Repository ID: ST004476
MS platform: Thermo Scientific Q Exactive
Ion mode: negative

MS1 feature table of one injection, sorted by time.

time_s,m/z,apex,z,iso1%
1026,137.072,3.1e4,-,-
1026,125.044,2.8e4,-,-
1026,201.113,2.8e4,-,-
1026,169.062,2.7e4,-,-
1027,113.989,2.7e4,-,-
1029,141.071,4.2e4,-,-
1029,95.011,3.0e4,-,-
1030,138.971,5.3e4,-,-
1031,176.951,3.2e4,-,-
1031,94.951,2.8e4,-,-
1032,315.254,2.9e4,-,-
1034,97.000,1.1e5,-,-
1034,224.165,2.7e5,-,-
1034,159.102,2.3e5,-,-
1034,111.056,2.1e5,-,-
1034,122.025,2.0e5,-,-
1034,105.046,2.0e5,-,-
1034,173.118,1.7e5,-,-
1034,132.057,1.7e5,-,-
1034,213.149,1.7e5,-,-
1034,109.030,1.6e5,-,-
1034,118.030,1.5e5,-,-
1034,253.144,1.5e5,-,-
1034,145.087,1.5e5,-,-
1034,144.045,1.5e5,-,-
1034,151.088,1.4e5,-,-
1034,264.109,1.3e5,-,-
1034,165.067,1.2e5,-,-
1034,199.134,1.2e5,-,-
1034,187.134,1.1e5,-,-
1034,100.040,1.1e5,-,-
1034,271.228,1.1e5,-,-
1034,204.087,9.8e4,-,-
1034,269.248,9.8e4,-,-
1034,241.181,9.3e4,-,-
1034,241.217,9.0e4,-,-
1034,210.150,8.9e4,-,-
1034,149.061,8.9e4,-,-
1034,227.165,8.8e4,-,-
1034,183.102,8.7e4,-,-
